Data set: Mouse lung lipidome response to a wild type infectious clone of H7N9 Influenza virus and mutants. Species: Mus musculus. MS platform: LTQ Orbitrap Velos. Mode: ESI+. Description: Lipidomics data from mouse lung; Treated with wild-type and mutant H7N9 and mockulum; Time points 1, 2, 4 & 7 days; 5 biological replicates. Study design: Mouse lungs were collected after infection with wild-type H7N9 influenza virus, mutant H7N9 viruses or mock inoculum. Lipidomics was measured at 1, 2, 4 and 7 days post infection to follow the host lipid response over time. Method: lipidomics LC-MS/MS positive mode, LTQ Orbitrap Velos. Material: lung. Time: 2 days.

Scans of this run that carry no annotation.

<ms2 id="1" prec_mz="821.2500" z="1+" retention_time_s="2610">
<moz>222.013 120.966 184.073 195.002 621.485 622.490 124.037 313.275 223.017 599.505</moz>
<intensity>10000 1743 1333 1327 784 777 773 459 426 307</intensity>
</ms2>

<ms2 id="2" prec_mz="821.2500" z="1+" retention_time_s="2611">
<moz>221.950 648.528 719.566 621.532 576.525 577.553 720.517 626.867 622.595 649.514 803.583 575.649 761.493 599.596 604.570 603.609 600.565 647.627 602.612 339.402 635.697 802.558</moz>
<intensity>10000 5444 5249 4968 3501 2715 2527 2097 1715 1710 1072 1024 912 810 739 699 662 613 572 521 479 460</intensity>
</ms2>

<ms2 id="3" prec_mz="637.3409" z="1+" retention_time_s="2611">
<moz>637.341 431.174 367.203 581.241 311.141 375.112 337.193 281.130 525.178 385.214 255.078 353.186 393.087</moz>
<intensity>10000 5259 1573 1058 1021 857 658 572 489 404 229 197 178</intensity>
</ms2>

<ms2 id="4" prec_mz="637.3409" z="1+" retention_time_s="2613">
<moz>431.145 581.293 375.060 637.341 353.149 297.056 432.114 367.165 285.141 229.018 337.163 376.176 311.080 385.210 619.474 417.123 215.002 281.095</moz>
<intensity>10000 3804 3782 3337 2294 1364 1287 963 627 544 474 466 412 406 401 395 366 355</intensity>
</ms2>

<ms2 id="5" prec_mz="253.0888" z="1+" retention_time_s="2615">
<moz>235.191 211.045 195.093 207.127 193.071 197.203 155.039 169.113 179.156 161.136 177.039 123.155 225.210 165.097 194.138</moz>
<intensity>10000 7417 5386 1553 1310 967 632 606 513 456 427 417 367 356 313</intensity>
</ms2>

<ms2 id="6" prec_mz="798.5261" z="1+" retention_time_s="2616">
<moz>780.674 613.591 599.512 183.965 626.469 460.327 727.598 738.304 739.603 459.321 657.543 603.622 781.729 496.421 221.937 740.589 544.406 305.961 735.396 512.572 711.388 762.638</moz>
<intensity>10000 5991 5967 4067 2881 1249 1227 1169 1124 980 967 797 738 673 576 530 460 457 448 429 426 426</intensity>
</ms2>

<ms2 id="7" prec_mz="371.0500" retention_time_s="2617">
<moz>328.936 355.005 259.073 353.129 194.968 241.033 128.935 147.038 294.926 311.004 352.436 326.164 203.039</moz>
<intensity>10000 7617 4666 2534 2234 1550 1364 1240 949 936 530 405 333</intensity>
</ms2>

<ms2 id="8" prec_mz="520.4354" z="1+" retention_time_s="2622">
<moz>475.398 502.453 503.363 447.430 504.170 155.158 439.337 457.367 461.334 416.093 433.214 390.176 464.242 511.970 371.298 325.369 181.093 281.047 169.103 446.512 282.076 215.154</moz>
<intensity>10000 8857 5840 3320 3284 2401 1777 1646 1564 1555 1521 1392 1367 1158 1067 1013 906 896 847 840 811 735</intensity>
</ms2>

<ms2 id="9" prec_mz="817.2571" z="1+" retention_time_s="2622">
<moz>198.974 184.073 601.518 562.244 535.242 95.086 439.224 415.319</moz>
<intensity>10000 8442 7925 1134 977 880 838 625</intensity>
</ms2>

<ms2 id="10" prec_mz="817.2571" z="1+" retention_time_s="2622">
<moz>601.568 633.604 184.066 800.259 198.925 645.629</moz>
<intensity>10000 2998 467 408 400 341</intensity>
</ms2>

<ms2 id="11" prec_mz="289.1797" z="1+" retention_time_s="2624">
<moz>271.191 228.898 106.143 231.206 247.103 244.040 215.180 205.168 253.266 272.100 109.142 257.181 230.250 135.141 183.178 191.112 207.014 97.053 227.223 273.140 254.095 224.942</moz>
<intensity>10000 2739 2312 2040 1874 1335 1061 1014 1003 989 776 649 622 618 607 602 600 523 516 503 471 440</intensity>
</ms2>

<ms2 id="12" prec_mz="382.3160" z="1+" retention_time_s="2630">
<moz>103.006 175.054 364.302 337.268 326.185 365.271 322.182 319.229 336.248 325.262</moz>
<intensity>10000 5249 3154 1920 1080 699 564 414 406 314</intensity>
</ms2>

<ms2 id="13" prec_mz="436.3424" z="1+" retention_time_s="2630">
<moz>100.112 98.984 149.023 210.950 212.949 167.032 251.049 418.343 167.000 123.118 169.154 230.104 272.800 233.119 111.912 307.865 102.884</moz>
<intensity>10000 5723 3447 815 672 605 564 546 503 464 433 422 411 410 386 378 374</intensity>
</ms2>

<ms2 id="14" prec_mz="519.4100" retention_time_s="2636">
<moz>501.432 503.185 474.353 281.127 502.448 461.388 429.093 459.424 483.654 414.998 420.403 456.335 235.121 195.035 403.246 363.403 297.031 445.259 390.234 417.299 341.266 416.012</moz>
<intensity>10000 3899 2798 2051 1807 1510 1459 1345 1203 1052 873 801 760 652 619 613 598 596 583 572 557 536</intensity>
</ms2>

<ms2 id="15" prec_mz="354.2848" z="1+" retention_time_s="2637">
<moz>103.070 175.055 337.250 336.345 266.964 309.224</moz>
<intensity>10000 6641 3171 1083 807 357</intensity>
</ms2>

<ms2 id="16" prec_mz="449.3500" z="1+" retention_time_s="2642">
<moz>291.085 290.114 141.043 142.057 289.142 309.133 85.096 99.102 308.136 431.302 100.055 143.135 86.085 148.933 392.801 150.000 433.129 404.271 307.178</moz>
<intensity>10000 8247 6333 5112 4490 2085 2025 1599 1354 1182 1089 1034 1010 560 488 380 368 326 302</intensity>
</ms2>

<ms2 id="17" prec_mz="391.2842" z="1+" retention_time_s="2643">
<moz>279.068 148.953 113.093 260.982 166.989 373.283</moz>
<intensity>10000 9482 3049 2427 2010 797</intensity>
</ms2>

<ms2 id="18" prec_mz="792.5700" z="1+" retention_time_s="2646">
<moz>575.561 607.628 437.214 651.554 606.785 605.607 463.378 774.639 621.580 775.514</moz>
<intensity>10000 6714 1481 1476 1455 1069 447 388 382 345</intensity>
</ms2>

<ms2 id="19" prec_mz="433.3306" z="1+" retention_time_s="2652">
<moz>275.096 289.144 141.084 127.066 320.894 85.112 322.908 307.243 293.180 148.978 415.336 210.976 416.371 288.262 318.893 208.895 388.226 370.306 321.936</moz>
<intensity>10000 9805 7129 6606 5103 3167 3147 2421 2250 2124 1359 656 650 649 637 471 416 358 338</intensity>
</ms2>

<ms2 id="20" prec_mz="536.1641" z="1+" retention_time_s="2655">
<moz>299.062 281.051 149.045 415.037 344.976 359.028 221.084 167.055 341.018 223.063 326.965 239.095 147.065 225.043</moz>
<intensity>10000 8511 5806 4790 2395 1705 1315 1188 1180 1093 651 615 535 504</intensity>
</ms2>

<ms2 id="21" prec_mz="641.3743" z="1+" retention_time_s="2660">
<moz>194.950 517.438 623.551 578.338 624.489 596.464 581.485 560.506 281.200 509.409 518.417 495.558 583.364 535.268 622.924 456.367 580.699 567.320 565.352 553.297 321.160 559.562</moz>
<intensity>10000 2849 2075 1406 887 756 657 656 566 528 487 482 432 427 410 403 399 397 395 384 381 377</intensity>
</ms2>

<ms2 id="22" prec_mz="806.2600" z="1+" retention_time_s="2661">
<moz>184.036 743.149 788.604 621.539 505.120 357.051 719.406 281.019 431.182 787.613 355.136 373.134 371.066 747.575 746.648 504.169 665.570 429.181 283.054 445.107 503.149 620.551</moz>
<intensity>10000 9653 7383 7251 6636 5400 4121 4067 3977 3904 3694 3130 3047 2893 2764 2629 2494 2437 1912 1879 1866 1801</intensity>
</ms2>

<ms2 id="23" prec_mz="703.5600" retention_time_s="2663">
<moz>184.000 184.979 685.567 185.973</moz>
<intensity>10000 3093 2346 1467</intensity>
</ms2>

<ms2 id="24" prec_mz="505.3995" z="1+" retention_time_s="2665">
<moz>460.393 487.508 283.075 281.150 459.264 489.154 488.520 299.099 417.036 282.133 415.213 193.116 469.652 470.280 496.865 255.186 304.328 335.341 477.553 423.315 361.411 180.233</moz>
<intensity>10000 4929 4573 2313 1940 1704 1389 1377 1356 1293 1148 916 884 848 819 612 571 562 533 529 523 479</intensity>
</ms2>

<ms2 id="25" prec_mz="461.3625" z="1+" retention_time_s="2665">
<moz>307.143 321.165 141.056 289.111 303.050 155.020 99.071 85.076 83.079 148.993 166.947 443.334 97.104</moz>
<intensity>10000 8252 7739 7446 6255 4624 4094 3699 1542 1161 1047 530 449</intensity>
</ms2>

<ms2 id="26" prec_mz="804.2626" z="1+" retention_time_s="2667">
<moz>503.087 741.131 429.133 371.102 445.102 619.600 355.079 184.041 281.014 786.637 519.166 297.126 745.584 663.623 785.797 341.048 605.657 389.004 609.590 444.326 267.057 639.252</moz>
<intensity>10000 8110 6816 5884 5884 5859 5127 3882 3743 3354 2751 2556 1774 1770 1440 1315 1202 1007 969 956 817 774</intensity>
</ms2>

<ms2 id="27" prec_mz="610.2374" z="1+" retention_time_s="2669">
<moz>355.070 285.009 221.084 184.073 299.062 149.045 281.051 104.107 239.095 400.984 415.036 418.995 185.077 266.999 344.976 167.056 225.043 105.110 237.079</moz>
<intensity>10000 4209 3730 3682 2170 2065 1902 1578 1333 1255 956 898 876 803 580 431 421 391 317</intensity>
</ms2>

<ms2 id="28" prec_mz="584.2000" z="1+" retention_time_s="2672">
<moz>535.119 237.018 239.025 238.018 373.064</moz>
<intensity>10000 1522 1063 678 454</intensity>
</ms2>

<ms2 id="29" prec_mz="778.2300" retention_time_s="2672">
<moz>418.284 760.587 743.195 361.261 184.020 505.186 742.326 503.161 390.350 492.379 759.664 431.170 447.175 538.424 521.167 637.746 371.068 429.148 357.139 718.536 297.227 446.151</moz>
<intensity>10000 6821 4141 4138 2698 1252 801 709 668 587 586 524 500 498 444 431 427 388 376 373 342 337</intensity>
</ms2>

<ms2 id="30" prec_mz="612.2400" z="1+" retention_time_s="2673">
<moz>357.067 355.069 285.010 287.006 221.084 356.071 281.052 149.045 299.062 286.010 417.033 402.980 301.061 300.061 223.078 239.094 283.048 115.078 468.811 571.412 561.036 132.093</moz>
<intensity>10000 5635 3765 2827 2681 2668 2386 2086 1859 1785 1478 1350 1172 1034 995 953 826 711 671 671 671 599</intensity>
</ms2>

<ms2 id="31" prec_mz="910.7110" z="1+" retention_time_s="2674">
<moz>650.620 892.694 725.726 893.642 282.962 431.102 628.701 850.548 823.816 429.191 651.528 699.924 583.138 648.679 652.323 822.761 250.990 284.050 874.593 852.520 551.780 792.527</moz>
<intensity>10000 5620 4099 3518 3315 2671 2566 2148 2147 2065 2032 2012 1952 1678 1664 1566 1541 1539 1504 1483 1428 1365</intensity>
</ms2>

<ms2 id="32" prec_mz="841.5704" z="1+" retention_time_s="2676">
<moz>657.629 625.587 656.654 655.770 824.626 757.665 825.564</moz>
<intensity>10000 2178 1276 730 443 350 324</intensity>
</ms2>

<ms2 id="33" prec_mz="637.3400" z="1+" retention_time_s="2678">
<moz>431.195 375.123 581.286 367.219 353.189 311.129 385.242 417.181 337.210 432.196</moz>
<intensity>10000 4272 4084 1184 556 505 438 416 390 350</intensity>
</ms2>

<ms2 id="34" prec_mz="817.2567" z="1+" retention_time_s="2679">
<moz>184.073 198.974 185.077</moz>
<intensity>10000 2410 845</intensity>
</ms2>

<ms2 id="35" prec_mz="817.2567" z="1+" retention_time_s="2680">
<moz>632.562 688.354 631.611 799.681 184.018 798.793 772.493 526.329 785.391 757.643 744.283 219.117 600.595 198.917 599.590 470.298 645.479 701.585 432.434 630.671 582.370 800.642</moz>
<intensity>10000 6973 4348 3535 3350 2822 1985 1819 1810 1731 1372 1342 1326 1288 1242 1196 1179 925 887 816 791 668</intensity>
</ms2>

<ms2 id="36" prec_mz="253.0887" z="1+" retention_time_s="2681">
<moz>235.187 211.055 194.976 217.235 193.115 197.144 225.229 168.895 236.060 189.136 137.097 209.139 210.066 208.175</moz>
<intensity>10000 9009 4629 1904 1738 1370 992 901 761 630 545 459 346 305</intensity>
</ms2>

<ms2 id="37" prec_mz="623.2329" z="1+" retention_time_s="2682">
<moz>567.303 605.624 372.146 604.698 371.144 313.195 577.536 578.460 367.266 217.049 563.291 417.134 448.074 564.685 504.115 511.312 560.486 356.145 446.155 292.157 535.122 434.165</moz>
<intensity>10000 6604 5388 4068 4009 3882 3214 2639 2565 2548 2510 2440 2416 2342 2334 2240 2167 2076 1634 1572 1528 1525</intensity>
</ms2>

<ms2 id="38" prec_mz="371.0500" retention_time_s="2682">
<moz>195.036 116.968 329.007 310.997 268.950 371.054 353.044</moz>
<intensity>10000 1472 1041 995 817 580 414</intensity>
</ms2>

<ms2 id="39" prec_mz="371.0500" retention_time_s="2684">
<moz>328.987 355.100 259.155 353.098 194.975 128.977 241.170 294.996 147.042 268.828 310.940 329.949 326.234 325.336 352.394 354.195 282.947 203.052</moz>
<intensity>10000 5923 4829 2654 2452 1659 1613 1262 1261 922 835 574 529 485 471 450 341 334</intensity>
</ms2>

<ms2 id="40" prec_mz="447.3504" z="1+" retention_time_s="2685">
<moz>289.075 141.057 307.137 99.125 148.972</moz>
<intensity>10000 5220 1652 1187 807</intensity>
</ms2>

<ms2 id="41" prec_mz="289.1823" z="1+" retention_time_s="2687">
<moz>271.237 106.132 229.098 272.262 231.120 244.173 215.233 247.061 219.166 253.219 187.185 243.233 280.282 114.029 200.086 88.066 167.079 226.138 254.246 197.106 217.237 225.156</moz>
<intensity>10000 3994 3735 3215 1740 1412 1406 1121 963 954 916 789 724 646 624 600 540 476 414 407 404 403</intensity>
</ms2>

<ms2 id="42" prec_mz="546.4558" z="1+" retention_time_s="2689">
<moz>447.309 529.392 528.375 483.223 501.265 488.430</moz>
<intensity>10000 3137 2123 928 624 479</intensity>
</ms2>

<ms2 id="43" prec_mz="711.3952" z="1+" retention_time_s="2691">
<moz>653.315 666.534 648.430 693.596 369.240 613.578 447.218 665.530 635.603 531.495 587.583 702.904</moz>
<intensity>10000 5688 2086 1063 886 692 462 449 395 339 328 321</intensity>
</ms2>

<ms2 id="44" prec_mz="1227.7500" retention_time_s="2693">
<moz>1209.784 1107.887 1139.810 1140.807 827.714 914.983 342.205 1153.749 1167.906 853.748 1024.750 841.743 1182.873 1197.921 872.818 1141.514 484.203 944.128 1181.822 662.508 1204.418 487.456</moz>
<intensity>10000 3645 3293 3157 2969 2864 2778 2539 2334 2229 2159 2092 1514 1426 1362 1355 1340 1334 1323 1217 1030 912</intensity>
</ms2>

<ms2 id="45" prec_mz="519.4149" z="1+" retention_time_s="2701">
<moz>501.526 502.981 500.783 474.430 483.433 462.122 387.263 456.353 459.343 445.386 416.116 461.310 418.495 391.261 484.303 443.316 429.043 473.447 281.100 446.743 397.434 365.289</moz>
<intensity>10000 5073 4846 4822 1799 1609 1545 1453 1337 1301 1235 1141 1035 1006 958 797 778 749 734 686 676 674</intensity>
</ms2>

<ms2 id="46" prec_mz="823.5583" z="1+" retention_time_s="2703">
<moz>305.980 184.073 222.014 104.107 120.966 646.454 185.077 206.057 602.523 624.502 223.018 717.004 477.101 102.053</moz>
<intensity>10000 6396 5591 1711 1138 857 761 685 613 590 439 353 338 304</intensity>
</ms2>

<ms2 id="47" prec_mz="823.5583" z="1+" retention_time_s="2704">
<moz>805.573 305.953 806.499 628.841 638.711 722.733 222.096 787.552 184.033 624.601 764.698 682.679 721.656 760.659 705.588 385.385 651.644 742.543 788.710 778.571 763.614 306.968</moz>
<intensity>10000 6699 3557 3274 3071 2568 2463 2185 1823 1628 1377 1365 1241 1185 1179 1110 1104 1027 958 913 895 760</intensity>
</ms2>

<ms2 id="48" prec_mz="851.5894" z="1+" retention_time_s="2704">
<moz>243.996 102.055 819.473 284.027 124.937 750.451 211.970 374.213 184.072 523.263 522.259 373.211 225.985 399.230 244.999 820.485 400.231 252.001 285.032 421.211 142.947 422.210</moz>
<intensity>10000 6569 6492 3727 3267 2157 1413 1268 1266 1233 1064 1024 923 868 779 713 542 496 469 459 458 396</intensity>
</ms2>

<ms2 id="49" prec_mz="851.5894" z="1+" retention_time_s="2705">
<moz>607.538 324.268 566.347 806.593 385.253 496.317 805.938 608.199</moz>
<intensity>10000 3142 2908 2520 1454 637 471 346</intensity>
</ms2>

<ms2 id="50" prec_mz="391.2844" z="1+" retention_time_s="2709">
<moz>279.086 148.943 113.093 166.913 261.132 373.349</moz>
<intensity>10000 9502 3113 2090 1909 912</intensity>
</ms2>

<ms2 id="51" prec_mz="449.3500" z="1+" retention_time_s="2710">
<moz>291.104 290.127 141.090 142.108 289.048 309.160 308.164 85.075 431.313 99.107 148.993 143.138 100.061 86.098 307.191 432.382 149.966 393.063 433.065 404.214 391.323 151.032</moz>
<intensity>10000 9731 6431 4729 3284 2534 2072 2025 1821 1577 1185 1083 1022 799 750 658 628 564 518 493 360 324</intensity>
</ms2>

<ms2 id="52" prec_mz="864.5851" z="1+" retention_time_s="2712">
<moz>679.617 801.291 832.574 846.605 724.630 258.012 847.813 601.564 777.648 652.974 763.636 607.622 806.521 828.719 579.189 670.479 805.579 669.400 776.925 324.291 803.048 804.720</moz>
<intensity>10000 8091 6343 5894 3591 3325 2281 1970 1929 1866 1808 1730 1560 1438 1316 1261 1194 1107 1011 989 973 950</intensity>
</ms2>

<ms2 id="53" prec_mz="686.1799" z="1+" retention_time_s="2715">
<moz>355.070 285.010 223.064 299.062 281.051 359.029 225.043 341.018 429.088 361.026 149.044 371.102 343.017 357.070 266.999 221.084</moz>
<intensity>10000 2952 2263 2224 1770 1743 1174 911 782 690 660 427 406 330 326 321</intensity>
</ms2>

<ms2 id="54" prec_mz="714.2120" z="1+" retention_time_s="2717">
<moz>371.060 577.519 355.010 669.374 393.213 375.130 578.538 265.232 303.265 210.929 154.891 449.341 321.300 419.262 457.302 445.097 475.200 247.286 401.283 376.265 429.175 285.073</moz>
<intensity>10000 8830 7488 4463 4329 4236 3658 2805 2627 2624 2426 1949 1565 1531 1312 1281 1159 1128 1101 1099 1068 994</intensity>
</ms2>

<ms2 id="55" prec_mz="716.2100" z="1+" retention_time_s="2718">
<moz>184.073 155.010 211.036 109.101 95.086 152.882 255.200 267.068</moz>
<intensity>10000 3296 1632 492 413 345 335 311</intensity>
</ms2>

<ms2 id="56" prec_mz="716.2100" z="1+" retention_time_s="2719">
<moz>373.013 371.056 183.952 355.032 357.025 698.003 372.143 356.050 698.643 353.237 657.605 699.591 609.333 579.174 580.581 447.254 375.098 653.147 267.090 671.299 374.133 266.233</moz>
<intensity>10000 6558 5544 5515 4783 3582 3331 2676 2431 1838 1609 1518 1253 1184 1122 1115 1027 989 916 852 775 769</intensity>
</ms2>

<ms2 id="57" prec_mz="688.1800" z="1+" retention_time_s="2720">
<moz>357.067 355.069 356.070 223.063 285.009 299.061 301.059 287.006 281.051 359.030 283.048 361.025 225.052 431.087 300.062 282.051 286.008 149.044 343.014 184.073 224.064 341.017</moz>
<intensity>10000 8467 3635 3533 3003 2590 1849 1768 1682 1339 1249 1197 1157 1031 956 938 938 787 761 694 649 428</intensity>
</ms2>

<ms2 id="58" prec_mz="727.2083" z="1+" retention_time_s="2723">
<moz>146.982 544.440 543.439 522.460 184.073 521.456 668.426 607.561 570.304 358.078 629.500 216.082 97.096 650.213 195.972</moz>
<intensity>10000 3408 3142 2817 2153 2012 808 584 478 343 340 313 312 311 304</intensity>
</ms2>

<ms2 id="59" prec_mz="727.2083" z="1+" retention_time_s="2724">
<moz>667.457 668.480 629.509 543.606 682.537 544.598 669.417 709.082 184.019 487.193 607.682</moz>
<intensity>10000 7339 1538 1125 1085 999 584 418 357 340 300</intensity>
</ms2>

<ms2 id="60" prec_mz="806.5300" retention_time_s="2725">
<moz>607.516 788.561 183.984 705.507 589.518 621.440 743.209 806.541 533.438 687.506 194.986 719.464 505.118 625.489 694.498 521.152 515.445 608.417 665.630 373.064 446.188 701.623</moz>
<intensity>10000 3079 2069 1865 1653 1580 1412 1360 1334 1304 958 790 785 744 729 540 532 516 500 433 352 352</intensity>
</ms2>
